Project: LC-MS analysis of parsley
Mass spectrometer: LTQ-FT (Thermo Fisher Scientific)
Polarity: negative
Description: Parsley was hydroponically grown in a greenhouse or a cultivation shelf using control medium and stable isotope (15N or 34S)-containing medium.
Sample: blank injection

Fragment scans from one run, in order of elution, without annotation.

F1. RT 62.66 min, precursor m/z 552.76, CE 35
HIGH: m/z 221.70 / 456.34
MID: m/z 203.89 / 235.87 / 455.40 / 457.36 / 484.37 / 505.98 / 506.66 / 507.32 / 508.31 / 514.26 / 516.14 / 517.08
LOW: m/z 219.81 / 232.31 / 485.02 / 525.50

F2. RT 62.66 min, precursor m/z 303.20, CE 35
HIGH: m/z 285.22
LOW: m/z 223.06 / 241.20 / 257.00 / 259.20 / 282.97 / 287.27

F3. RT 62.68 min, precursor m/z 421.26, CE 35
HIGH: m/z 357.38 / 375.36
MID: m/z 325.29 / 339.41 / 352.99 / 374.41 / 403.25
LOW: m/z 183.38 / 349.08 / 359.36 / 367.31 / 379.32 / 383.25 / 385.32 / 386.43 / 389.24 / 394.33 / 404.15

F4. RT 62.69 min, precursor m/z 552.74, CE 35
HIGH: m/z 456.16
MID: m/z 221.86 / 514.06 / 516.31 / 534.30
LOW: m/z 250.98 / 427.49 / 454.43 / 457.38 / 463.96 / 465.63 / 492.20 / 506.32 / 507.34 / 515.18 / 517.21 / 523.93 / 543.08

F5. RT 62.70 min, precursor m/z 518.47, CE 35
HIGH: m/z 482.25
MID: m/z 455.23 / 483.39
LOW: m/z 293.99 / 377.32 / 404.36 / 422.12 / 430.16 / 434.82 / 443.70 / 449.80 / 460.20 / 472.34 / 474.19 / 480.16 / 496.18 / 501.25 / 514.05

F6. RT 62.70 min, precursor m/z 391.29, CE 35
HIGH: m/z 345.24
MID: m/z 327.41 / 355.21 / 373.27
LOW: m/z 134.94 / 201.11 / 249.16 / 257.36 / 290.35 / 300.98 / 322.94 / 323.61 / 328.17 / 333.21 / 335.12 / 346.19 / 371.06 / 375.09

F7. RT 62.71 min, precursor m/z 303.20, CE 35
HIGH: m/z 285.31
LOW: m/z 223.31 / 241.21 / 257.19 / 287.33

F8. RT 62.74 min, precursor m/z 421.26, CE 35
HIGH: m/z 357.38 / 375.26
MID: m/z 281.41 / 325.19 / 339.34 / 385.19 / 386.23 / 390.70 / 403.23
LOW: m/z 229.13 / 265.46 / 272.99 / 290.70 / 292.81 / 321.40 / 352.94 / 376.33 / 399.16

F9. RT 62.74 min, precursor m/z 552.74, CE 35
HIGH: m/z 221.86 / 456.18 / 515.94
MID: m/z 457.25 / 476.37 / 480.79 / 482.38 / 505.74 / 506.99 / 508.81 / 514.39 / 534.86 / 536.86
LOW: m/z 203.92 / 333.33 / 454.91 / 489.80 / 529.97

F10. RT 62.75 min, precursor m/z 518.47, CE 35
HIGH: m/z 482.24
MID: m/z 444.32 / 455.37 / 456.42 / 472.26 / 483.11
LOW: m/z 292.19 / 334.31 / 351.27 / 420.98 / 426.18 / 451.35 / 474.14 / 475.39 / 480.40 / 481.27 / 490.97 / 501.49

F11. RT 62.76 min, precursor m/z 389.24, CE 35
HIGH: m/z 343.32 / 371.20
MID: m/z 227.15 / 233.22 / 275.40 / 289.28 / 353.44 / 372.29
LOW: m/z 199.19 / 215.19 / 273.42 / 287.89 / 295.22 / 311.36 / 325.26 / 331.22 / 339.28 / 373.34

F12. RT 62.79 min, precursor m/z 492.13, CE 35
HIGH: m/z 454.22 / 456.25
MID: m/z 445.36 / 455.34 / 473.62
LOW: m/z 293.39 / 389.72 / 395.99 / 404.11 / 406.93 / 446.48 / 448.23 / 457.25 / 474.62 / 483.16

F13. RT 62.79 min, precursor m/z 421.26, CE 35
HIGH: m/z 357.20 / 375.09 / 403.18
MID: m/z 261.33 / 325.42 / 339.30 / 385.20 / 386.41
LOW: m/z 247.19 / 281.44 / 301.17 / 305.10 / 343.47 / 347.34 / 363.43 / 383.12 / 392.38 / 412.03

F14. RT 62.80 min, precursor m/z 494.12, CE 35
HIGH: m/z 456.19 / 458.28
MID: m/z 448.16 / 455.21 / 457.24 / 475.65 / 476.75
LOW: m/z 219.98 / 375.26 / 390.10 / 396.11 / 398.21 / 406.17 / 409.02 / 430.49 / 432.32 / 450.42 / 470.90

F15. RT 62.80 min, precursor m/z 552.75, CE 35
HIGH: m/z 221.91 / 456.43
MID: m/z 203.94 / 220.02 / 221.25 / 455.81 / 507.20 / 508.13 / 513.85 / 516.35
LOW: m/z 251.31 / 288.97 / 400.31 / 416.88 / 454.20 / 457.44 / 505.05 / 531.82

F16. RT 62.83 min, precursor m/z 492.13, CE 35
HIGH: m/z 456.27
MID: m/z 445.46 / 454.26 / 455.24
LOW: m/z 200.77 / 202.92 / 297.09 / 407.10 / 407.98 / 419.42 / 423.89 / 429.05 / 429.99 / 446.30 / 448.78 / 473.74

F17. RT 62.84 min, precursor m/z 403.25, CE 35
HIGH: m/z 339.35 / 357.13 / 385.12
MID: m/z 303.13 / 358.51 / 366.01 / 367.25 / 397.32
LOW: m/z 156.83 / 205.27 / 233.22 / 292.03 / 311.25 / 315.33 / 342.55 / 343.21 / 359.22 / 365.16

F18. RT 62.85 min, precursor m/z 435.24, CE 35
HIGH: m/z 335.30 / 371.48 / 389.22 / 399.27 / 416.96
MID: m/z 289.08 / 305.06 / 321.67 / 339.27 / 357.25 / 359.28 / 367.17 / 373.09 / 388.05 / 389.96 / 390.94 / 398.06 / 400.14

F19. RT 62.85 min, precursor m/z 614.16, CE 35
HIGH: m/z 567.98
MID: m/z 499.87 / 510.35 / 516.56 / 518.53 / 528.14 / 541.94 / 554.64 / 558.22 / 569.93 / 578.09 / 579.14
LOW: m/z 399.82 / 476.26 / 568.70 / 592.40 / 593.49 / 596.03

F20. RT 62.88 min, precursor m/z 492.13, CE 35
HIGH: m/z 456.37
MID: m/z 445.41 / 454.22 / 455.62
LOW: m/z 281.21 / 404.93 / 406.64 / 446.43 / 449.12 / 452.31 / 457.53 / 472.65 / 473.87 / 477.19

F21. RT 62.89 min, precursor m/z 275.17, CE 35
HIGH: m/z 257.16
LOW: m/z 259.29

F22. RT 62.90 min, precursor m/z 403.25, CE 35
HIGH: m/z 339.34 / 357.23
MID: m/z 367.34 / 385.26
LOW: m/z 201.38 / 247.15 / 259.27 / 273.46 / 289.09 / 307.11 / 309.24 / 315.22 / 353.20 / 359.11 / 360.12 / 385.89 / 387.06 / 397.43

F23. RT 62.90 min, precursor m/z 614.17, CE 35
HIGH: m/z 554.25 / 567.83 / 570.98 / 585.01 / 596.00 / 597.07
MID: m/z 268.98 / 324.22 / 475.10 / 490.25 / 524.19 / 525.12 / 556.35 / 561.49 / 568.70 / 570.10 / 579.42 / 587.82

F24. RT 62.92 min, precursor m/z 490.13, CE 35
HIGH: m/z 454.28
LOW: m/z 401.68 / 443.46 / 444.23 / 452.12 / 471.88 / 472.72

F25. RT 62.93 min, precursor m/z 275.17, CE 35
HIGH: m/z 257.18
LOW: m/z 259.26

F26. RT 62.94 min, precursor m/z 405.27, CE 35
HIGH: m/z 359.23
MID: m/z 341.43 / 387.31
LOW: m/z 179.37 / 330.25 / 331.05 / 361.66 / 366.31 / 369.56 / 370.22 / 385.28 / 388.15 / 391.02

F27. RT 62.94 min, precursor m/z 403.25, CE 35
HIGH: m/z 339.38 / 356.82 / 357.47 / 385.29
MID: m/z 275.18 / 288.85 / 289.48 / 313.41 / 329.34 / 331.20 / 332.83 / 359.28 / 365.26 / 367.33
LOW: m/z 197.61 / 307.23 / 311.20 / 343.31

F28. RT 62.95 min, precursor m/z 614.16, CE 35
HIGH: m/z 582.90 / 596.04
MID: m/z 425.41 / 490.26 / 525.71 / 538.19 / 540.94 / 555.97 / 568.11 / 596.96 / 604.90 / 614.42
LOW: m/z 401.29 / 510.47 / 557.87

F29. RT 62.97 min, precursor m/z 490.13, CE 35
HIGH: m/z 454.24
LOW: m/z 443.50 / 444.42 / 445.50 / 446.23 / 452.29 / 460.99 / 472.07

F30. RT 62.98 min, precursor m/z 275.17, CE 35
HIGH: m/z 257.20
LOW: m/z 259.28

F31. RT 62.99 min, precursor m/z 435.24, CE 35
HIGH: m/z 389.03
MID: m/z 257.26 / 283.19 / 339.23 / 343.97 / 353.43 / 371.35 / 389.97 / 390.94 / 392.15 / 392.97 / 398.32 / 399.28 / 400.20 / 414.89 / 416.86 / 417.54 / 432.60

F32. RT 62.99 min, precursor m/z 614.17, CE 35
HIGH: m/z 439.69 / 518.38 / 538.58 / 567.81 / 568.50 / 570.63 / 578.66
MID: m/z 282.92 / 370.67 / 399.97 / 517.78 / 541.45 / 577.87 / 579.42 / 585.91 / 593.53 / 595.66 / 596.47

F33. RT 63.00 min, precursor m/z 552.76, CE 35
HIGH: m/z 221.95 / 456.37
MID: m/z 203.90 / 272.07 / 457.27 / 484.94 / 514.25 / 515.88 / 516.64 / 534.43 / 535.15
LOW: m/z 385.17 / 416.08 / 443.18 / 455.22 / 468.93 / 473.46 / 506.30

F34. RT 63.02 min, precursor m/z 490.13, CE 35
HIGH: m/z 454.19
LOW: m/z 373.25 / 383.42 / 442.90 / 443.67 / 452.24 / 454.98 / 457.62 / 471.99

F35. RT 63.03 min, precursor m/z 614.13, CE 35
HIGH: m/z 569.95 / 596.17
MID: m/z 209.12 / 369.22 / 404.95 / 465.39 / 485.84 / 490.18 / 520.60 / 527.70 / 529.11 / 546.32 / 567.86 / 572.88 / 585.58 / 594.68 / 600.11 / 605.54

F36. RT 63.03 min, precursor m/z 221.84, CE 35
HIGH: m/z 203.80
LOW: m/z 95.02 / 165.93 / 176.61 / 178.44 / 179.31 / 183.75 / 192.04 / 193.30 / 199.43 / 205.04 / 206.28 / 221.59

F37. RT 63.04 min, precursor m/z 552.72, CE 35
HIGH: m/z 221.79 / 456.17
MID: m/z 220.01 / 457.12 / 515.40 / 516.32 / 534.42 / 535.25 / 543.64
LOW: m/z 166.83 / 202.74 / 204.07 / 220.74 / 223.06 / 506.56 / 508.21 / 509.21 / 517.15

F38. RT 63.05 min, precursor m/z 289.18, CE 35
HIGH: m/z 271.20
LOW: m/z 227.25 / 273.14

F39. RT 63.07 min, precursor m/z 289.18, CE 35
HIGH: m/z 271.22
LOW: m/z 227.12 / 253.13 / 273.36

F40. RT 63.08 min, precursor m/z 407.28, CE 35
HIGH: m/z 310.93 / 389.23
MID: m/z 292.90 / 311.99 / 343.46 / 361.33
LOW: m/z 251.17 / 293.79 / 327.29 / 329.57 / 339.32 / 363.00 / 364.07 / 370.35 / 371.18 / 372.21 / 379.20 / 390.16

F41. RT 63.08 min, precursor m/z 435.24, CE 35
HIGH: m/z 339.29 / 366.91 / 388.86 / 389.47 / 399.21 / 417.16 / 417.81
MID: m/z 166.64 / 277.23 / 298.74 / 335.81 / 353.41 / 370.98 / 390.94 / 392.29 / 398.23 / 400.30 / 407.33

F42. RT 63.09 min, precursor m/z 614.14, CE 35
HIGH: m/z 568.20 / 570.61 / 593.80 / 595.89 / 596.63
MID: m/z 329.35 / 355.17 / 525.31 / 528.66 / 550.77 / 569.61 / 585.78 / 588.53 / 597.29
LOW: m/z 467.83 / 605.71

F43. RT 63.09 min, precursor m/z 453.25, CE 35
HIGH: m/z 407.30
MID: m/z 200.78 / 435.20
LOW: m/z 215.98 / 225.23 / 238.16 / 272.88 / 293.07 / 304.84 / 341.21 / 355.33 / 380.29 / 390.22 / 408.15 / 410.08 / 415.21 / 418.72 / 436.25

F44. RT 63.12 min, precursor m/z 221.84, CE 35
HIGH: m/z 203.80
LOW: m/z 165.13 / 175.78 / 176.94 / 178.02 / 179.03 / 205.17 / 206.23 / 221.97

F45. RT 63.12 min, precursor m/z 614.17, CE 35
HIGH: m/z 567.91 / 605.74
MID: m/z 279.97 / 404.47 / 420.34 / 444.05 / 463.92 / 500.35 / 522.24 / 527.39 / 552.40 / 568.53 / 577.47 / 592.35 / 593.96 / 595.99 / 597.73
LOW: m/z 466.07

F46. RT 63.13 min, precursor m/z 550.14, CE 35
HIGH: m/z 219.86 / 454.33
MID: m/z 504.05 / 514.18 / 532.17
LOW: m/z 166.95 / 201.80 / 202.88 / 407.13 / 462.36 / 478.44 / 481.97 / 489.88 / 492.28 / 505.34 / 506.27 / 522.86 / 527.52

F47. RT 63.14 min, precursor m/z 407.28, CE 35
HIGH: m/z 310.95 / 361.22 / 389.22
MID: m/z 292.87 / 343.36
LOW: m/z 291.17 / 311.85 / 325.28 / 329.20 / 330.47 / 334.11 / 364.22 / 370.08 / 371.15 / 372.15 / 390.06 / 392.26 / 398.06

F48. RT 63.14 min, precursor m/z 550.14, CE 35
HIGH: m/z 221.88 / 456.33 / 506.26
MID: m/z 203.87 / 508.16 / 516.21 / 549.88
LOW: m/z 168.85 / 202.88 / 219.95 / 341.86 / 353.76 / 448.31 / 460.29 / 479.89 / 489.35 / 513.92 / 534.76

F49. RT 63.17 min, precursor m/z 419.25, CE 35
HIGH: m/z 373.26
MID: m/z 355.19 / 375.07 / 401.14 / 402.00
LOW: m/z 279.13 / 305.82 / 321.24 / 332.16 / 337.36 / 353.28 / 363.26 / 372.10 / 373.96 / 376.01 / 384.18 / 403.48 / 413.12

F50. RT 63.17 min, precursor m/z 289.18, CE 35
HIGH: m/z 271.22
LOW: m/z 151.26 / 175.02 / 273.18

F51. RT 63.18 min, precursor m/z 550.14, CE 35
HIGH: m/z 219.86 / 454.29
MID: m/z 482.17 / 504.33 / 506.45 / 514.54
LOW: m/z 201.89 / 357.98 / 414.47 / 422.03 / 463.54 / 466.13 / 495.07 / 505.50 / 513.49 / 532.41 / 535.53 / 540.67

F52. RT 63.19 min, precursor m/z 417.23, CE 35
HIGH: m/z 353.37 / 371.30 / 398.91
MID: m/z 329.14 / 335.27 / 349.03 / 357.09 / 370.70 / 372.83 / 374.49 / 381.24 / 399.67
LOW: m/z 131.08 / 248.23 / 301.34 / 307.03 / 345.22 / 390.47

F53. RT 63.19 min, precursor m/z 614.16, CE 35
HIGH: m/z 534.37 / 567.80 / 595.21 / 596.43
MID: m/z 296.07 / 331.99 / 507.22 / 517.29 / 550.76 / 568.66 / 577.76 / 578.46 / 591.51 / 593.44 / 597.18
LOW: m/z 283.99 / 498.47 / 551.61

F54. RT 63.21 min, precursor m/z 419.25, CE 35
HIGH: m/z 355.33 / 373.29
MID: m/z 413.41
LOW: m/z 233.16 / 237.01 / 291.15 / 334.99 / 336.73 / 337.41 / 350.87 / 372.68 / 381.13 / 383.06 / 384.10 / 391.30 / 400.99 / 402.26 / 402.94

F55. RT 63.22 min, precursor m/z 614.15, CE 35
HIGH: m/z 545.77 / 595.93
MID: m/z 315.88 / 347.91 / 418.29 / 441.55 / 443.96 / 468.12 / 494.19 / 518.11 / 522.14 / 541.56 / 553.95 / 568.31 / 577.93 / 582.48 / 586.99 / 597.13

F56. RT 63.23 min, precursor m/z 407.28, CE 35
HIGH: m/z 310.96 / 389.19
MID: m/z 292.92 / 311.94 / 343.42 / 361.22
LOW: m/z 194.95 / 228.81 / 306.13 / 309.04 / 329.45 / 339.68 / 359.12 / 365.64 / 370.00 / 371.09 / 372.30 / 389.97

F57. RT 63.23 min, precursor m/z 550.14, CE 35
HIGH: m/z 454.34
MID: m/z 201.92 / 219.90 / 514.30
LOW: m/z 280.10 / 460.50 / 462.23 / 465.30 / 476.78 / 478.00 / 486.93 / 490.23 / 503.16 / 503.86 / 506.17 / 528.66 / 531.68 / 532.71

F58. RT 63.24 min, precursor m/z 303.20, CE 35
HIGH: m/z 285.20
LOW: m/z 241.24 / 259.21 / 287.08

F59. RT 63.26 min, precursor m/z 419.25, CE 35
HIGH: m/z 373.20
MID: m/z 337.31 / 355.36 / 401.04
LOW: m/z 164.85 / 217.22 / 259.23 / 261.43 / 356.07 / 357.03 / 373.96 / 376.24 / 381.36 / 383.56 / 384.35 / 387.03 / 401.91 / 403.02

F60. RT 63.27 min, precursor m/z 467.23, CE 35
HIGH: m/z 421.02 / 449.01 / 450.13
MID: m/z 279.23 / 318.73 / 320.83 / 341.20 / 399.12 / 414.04 / 420.20 / 423.57 / 431.94 / 439.77 / 446.28 / 457.19
LOW: m/z 313.04 / 422.05 / 431.30

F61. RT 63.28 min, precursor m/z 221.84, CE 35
HIGH: m/z 203.83
MID: m/z 204.99 / 221.92
LOW: m/z 107.98 / 154.91 / 165.01 / 176.03 / 177.02 / 177.95 / 179.32 / 186.09 / 206.22

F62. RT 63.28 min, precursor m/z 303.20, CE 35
HIGH: m/z 285.21
LOW: m/z 207.15 / 223.22 / 241.04 / 257.05 / 258.99 / 267.34 / 287.32

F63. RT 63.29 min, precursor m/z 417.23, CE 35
HIGH: m/z 353.26 / 371.14
MID: m/z 327.52 / 335.37 / 373.21 / 381.18 / 399.08 / 402.46 / 408.17
LOW: m/z 135.15 / 273.36 / 293.17 / 343.61 / 349.08 / 358.01 / 369.34 / 400.28 / 409.31

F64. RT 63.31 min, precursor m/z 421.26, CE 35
HIGH: m/z 357.20 / 375.07 / 403.73
MID: m/z 263.15 / 325.34 / 335.23 / 339.25 / 357.83 / 359.22 / 359.84 / 361.23 / 373.87 / 377.30 / 385.04 / 386.17 / 412.44
LOW: m/z 271.25 / 333.03

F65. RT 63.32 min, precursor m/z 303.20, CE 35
HIGH: m/z 285.27
LOW: m/z 257.20 / 258.87 / 286.15 / 287.16

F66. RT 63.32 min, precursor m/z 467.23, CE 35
HIGH: m/z 421.20 / 448.88
MID: m/z 370.23 / 377.13 / 407.08 / 408.87 / 420.23 / 423.25 / 449.63 / 458.01
LOW: m/z 323.11 / 353.55 / 355.20 / 380.99 / 431.73 / 443.90 / 447.17 / 450.53

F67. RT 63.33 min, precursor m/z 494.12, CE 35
HIGH: m/z 456.27 / 457.21 / 458.27
MID: m/z 404.39 / 447.60 / 455.35 / 475.80
LOW: m/z 268.03 / 321.04 / 398.09 / 420.22 / 430.19 / 431.97 / 445.38 / 450.72 / 476.82 / 484.25 / 485.15

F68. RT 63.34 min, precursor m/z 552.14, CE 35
HIGH: m/z 221.91 / 456.30
MID: m/z 204.00 / 219.94 / 514.21 / 516.19 / 534.11
LOW: m/z 205.75 / 246.12 / 454.27 / 462.29 / 468.24 / 484.03 / 485.14 / 506.02 / 509.27 / 528.61 / 532.66

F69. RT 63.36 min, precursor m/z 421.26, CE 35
HIGH: m/z 357.45
MID: m/z 325.40 / 339.24 / 353.06 / 375.29 / 377.02 / 386.08 / 402.91
LOW: m/z 150.81 / 258.89 / 269.41 / 285.36 / 329.30 / 333.35 / 374.63 / 378.21 / 403.62 / 411.72

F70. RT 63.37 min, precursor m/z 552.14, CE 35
HIGH: m/z 456.32
MID: m/z 203.91 / 219.64 / 221.84 / 455.32 / 514.29 / 516.25 / 534.35
LOW: m/z 307.17 / 350.52 / 454.57 / 457.03 / 460.26 / 484.76 / 505.60 / 506.26 / 509.96 / 524.41

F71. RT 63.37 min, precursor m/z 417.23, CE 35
HIGH: m/z 353.26 / 371.18
MID: m/z 217.18 / 329.28 / 333.01 / 335.21 / 345.38 / 351.46 / 372.13 / 373.30 / 381.26 / 397.96 / 399.11
LOW: m/z 162.91 / 289.06 / 374.19 / 379.15 / 400.40

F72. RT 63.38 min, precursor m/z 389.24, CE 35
HIGH: m/z 371.28
MID: m/z 303.40 / 309.28 / 330.96 / 343.10 / 345.03 / 353.33 / 357.25 / 361.31
LOW: m/z 151.18 / 218.97 / 261.45 / 287.26 / 289.24 / 321.05 / 344.21 / 372.26 / 374.85

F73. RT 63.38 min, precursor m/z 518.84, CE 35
HIGH: m/z 482.25
MID: m/z 456.23 / 481.19 / 483.23
LOW: m/z 341.34 / 343.15 / 414.59 / 423.03 / 430.35 / 446.29 / 455.28 / 471.98 / 472.61 / 480.18 / 500.73 / 501.56 / 503.09 / 509.74

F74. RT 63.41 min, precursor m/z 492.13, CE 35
HIGH: m/z 456.35
MID: m/z 445.38 / 454.20 / 455.24
LOW: m/z 345.89 / 364.13 / 377.98 / 397.15 / 407.14 / 446.44 / 447.54 / 457.54 / 468.76 / 473.86
